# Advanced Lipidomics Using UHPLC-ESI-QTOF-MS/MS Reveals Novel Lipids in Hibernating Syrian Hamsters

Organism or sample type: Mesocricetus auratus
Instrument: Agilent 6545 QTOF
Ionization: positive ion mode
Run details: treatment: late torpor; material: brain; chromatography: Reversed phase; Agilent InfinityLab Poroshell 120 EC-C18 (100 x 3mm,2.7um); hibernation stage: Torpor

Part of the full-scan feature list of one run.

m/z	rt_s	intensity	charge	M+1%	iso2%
703.527	502	5.0e3	1	45	12
388.317	502	1.2e3	-	-	-
629.551	502	9.5e2	1	57	-
747.491	503	2.8e3	1	43	15
774.645	503	2.3e3	1	59	21
796.627	503	1.0e3	-	-	-
829.493	503	9.8e2	1	63	-
861.545	503	9.3e2	1	61	-
170.998	505	7.8e2	-	-	-
768.550	506	2.4e3	1	45	-
325.228	506	8.6e2	-	-	-
804.622	507	1.9e3	1	59	-
692.559	507	1.8e3	1	42	-
213.009	507	1.4e3	-	-	-
800.661	508	1.5e3	1	56	-
790.543	508	8.8e2	-	-	-
114.110	508	8.0e2	-	-	-
131.162	509	7.7e2	-	-	-
808.665	511	2.6e3	1	65	22
669.577	511	1.8e3	1	48	19
770.509	512	3.3e3	1	50	14
830.646	512	1.3e3	1	58	32
806.571	512	8.4e2	1	49	-
792.491	513	1.7e3	1	51	-
692.522	513	9.8e2	-	-	-
888.624	513	8.3e2	1	68	-
808.584	514	3.6e3	1	43	18
603.534	514	2.4e3	1	44	-
932.586	514	8.9e2	-	-	-
787.596	515	4.4e3	1	55	17
751.531	515	2.8e3	1	43	-
178.124	515	1.1e3	-	-	-
171.155	515	8.1e2	-	-	-
716.525	515	7.5e2	-	-	-
890.655	516	1.9e3	1	51	-
912.637	516	1.1e3	1	53	-
445.370	517	2.5e3	1	31	-
752.660	517	8.6e2	1	65	-
776.544	518	2.0e3	1	56	89
811.596	518	1.4e3	1	58	-
770.568	518	1.2e3	1	55	-
729.544	518	8.6e2	1	42	-
887.562	519	2.5e3	1	55	21
909.543	520	1.2e3	1	67	-
794.651	521	8.2e2	1	66	-
704.523	521	7.6e2	-	-	-
718.574	522	5.3e3	1	51	-
812.660	522	1.2e3	1	53	-
834.637	522	7.9e2	-	-	-
772.585	523	2.8e3	-	-	-
241.004	523	1.7e3	-	-	-
796.585	524	1.3e3	1	50	-
129.109	524	7.4e2	-	-	-
758.650	525	3.2e3	1	47	13
780.631	525	1.4e3	1	46	-
674.511	526	1.0e3	1	47	-
695.592	527	1.9e3	1	47	-
653.581	527	7.6e2	-	-	-
848.582	528	3.3e3	1	54	19
782.554	528	2.0e3	1	54	-
564.535	528	1.3e3	1	49	-
864.576	528	1.0e3	-	-	-
116.144	528	9.9e2	-	-	-
286.232	528	7.6e2	-	-	-
870.565	528	7.4e2	1	59	-
742.538	529	1.7e3	1	50	-
582.545	529	1.5e3	1	45	-
718.539	529	8.2e2	-	-	-
287.208	530	9.7e2	-	-	-
419.275	531	7.4e2	-	-	-
126.111	532	1.8e3	-	-	-
784.665	532	1.2e3	1	59	-
750.543	534	3.5e3	1	50	17
563.467	534	1.2e3	-	-	-
198.993	534	1.1e3	-	-	-
638.607	534	1.0e3	-	-	-
585.446	536	1.0e3	-	-	-
768.490	537	9.5e2	-	-	-
178.124	537	9.4e2	-	-	-
576.475	538	1.0e3	1	46	-
621.520	539	4.3e3	1	44	11
746.510	539	1.7e3	1	52	-
720.555	539	1.1e3	-	-	-
435.266	540	9.5e2	-	-	-
429.289	542	1.8e3	-	-	-
700.528	542	1.3e3	1	46	-
716.524	542	1.1e3	-	-	-
254.139	542	9.2e2	-	-	-
395.305	543	2.5e3	1	19	-
605.549	543	2.4e3	-	-	-
409.321	543	2.2e3	1	29	-
423.336	543	1.9e3	-	-	-
639.614	543	1.6e3	-	-	-
896.648	543	1.0e3	-	-	-
787.595	543	9.8e2	-	-	-
788.599	543	9.8e2	-	-	-
830.637	543	9.5e2	-	-	-
437.352	543	9.3e2	-	-	-
873.547	543	8.6e2	1	65	-
810.701	543	7.8e2	1	64	-
861.585	544	3.6e3	1	41	-
775.572	544	3.1e3	1	73	28
795.577	544	3.1e3	1	54	-
941.535	544	2.2e3	1	51	-
917.593	544	1.8e3	1	50	-
857.570	544	1.7e3	1	64	-
933.588	544	1.3e3	1	50	-
860.587	544	1.3e3	-	-	-
823.596	544	1.1e3	1	57	-
741.598	544	9.4e2	1	60	-
804.613	544	7.9e2	-	-	-
776.624	544	7.4e2	-	-	-
842.638	545	2.4e3	1	57	17
811.546	545	1.8e3	-	-	-
847.562	545	1.6e3	2	103	-
851.560	545	1.3e3	1	33	-
799.596	545	9.6e2	1	66	-
774.583	545	9.5e2	2	78	-
899.547	545	8.1e2	1	76	95
826.564	545	8.0e2	2	74	-
997.874	545	7.6e2	1	60	-
1462.203	546	3.4e3	1	97	47
1484.186	546	2.8e3	1	113	53
890.048	546	8.3e2	2	94	-
785.588	547	3.1e3	1	34	-
860.538	547	1.4e3	-	-	-
184.073	547	1.3e3	-	-	-
776.064	547	8.9e2	-	-	-
806.566	547	8.4e2	-	-	-
849.045	548	2.2e3	2	93	-
1120.372	548	9.9e2	2	157	-
1215.828	548	8.4e2	2	113	-
815.561	548	7.8e2	-	-	-
1121.852	550	2.3e3	2	128	-
920.557	550	2.1e3	1	61	-
808.653	550	1.9e3	1	58	-
876.508	550	1.2e3	1	60	-
878.544	550	1.0e3	-	-	-
798.054	550	7.5e2	-	-	-
1123.338	551	3.3e3	2	124	-
796.545	551	3.1e3	1	62	-
745.563	551	2.6e3	2	99	-
851.648	551	2.3e3	1	52	-
777.548	551	1.9e3	1	43	-
541.307	551	1.9e3	-	-	-
854.536	551	1.6e3	-	-	-
899.529	551	7.9e2	1	76	-
945.004	551	7.3e2	-	-	-
600.325	552	3.7e3	1	33	-
850.527	552	3.0e3	2	96	-
858.522	552	8.6e2	-	-	-
814.510	553	4.0e3	1	50	44
944.499	553	3.1e3	1	50	21
902.511	553	2.7e3	1	53	-
936.552	553	1.8e3	1	56	-
1526.157	553	9.4e2	1	120	-
880.528	553	8.9e2	1	72	72
891.530	553	8.8e2	2	92	-
435.378	553	7.8e2	-	-	-
871.523	553	7.4e2	2	70	-
868.653	554	3.0e3	1	56	29
863.552	554	2.5e3	-	-	-
778.048	554	1.6e3	-	-	-
751.546	554	9.7e2	-	-	-
923.533	554	8.4e2	1	57	-
770.613	555	3.1e3	1	43	-
828.669	556	1.6e3	1	57	-
840.570	557	6.1e3	1	47	-
742.538	557	2.8e3	-	-	-
900.679	557	1.2e3	1	44	-
810.681	557	8.5e2	-	-	-
116.144	557	8.4e2	-	-	-
433.275	557	7.8e2	-	-	-
764.524	557	7.8e2	-	-	-
395.305	558	2.1e3	-	-	-
862.556	558	1.5e3	-	-	-
884.533	558	1.0e3	-	-	-
104.993	558	7.8e2	-	-	-
563.540	558	7.5e2	-	-	-
415.275	558	7.3e2	-	-	-
770.062	560	4.0e3	1	20	-
409.320	560	2.1e3	1	23	-
726.542	560	1.5e3	1	48	-
778.608	560	1.3e3	1	65	-
864.036	560	8.6e2	-	-	-
832.587	561	1.8e3	1	49	-
743.541	561	1.4e3	1	35	-
1484.146	561	1.4e3	1	107	58
856.582	562	6.3e3	1	47	18
766.559	562	6.0e3	1	48	-
922.529	562	8.5e2	-	-	-
872.558	562	8.1e2	1	71	-
868.744	562	7.4e2	-	-	-
602.491	564	2.4e3	1	48	-
626.340	564	1.5e3	1	35	-
1150.044	564	1.4e3	1	79	-
848.611	564	1.2e3	-	-	-
949.547	564	8.3e2	-	-	-
566.319	565	2.5e3	1	33	-
1594.175	565	2.0e3	1	97	56
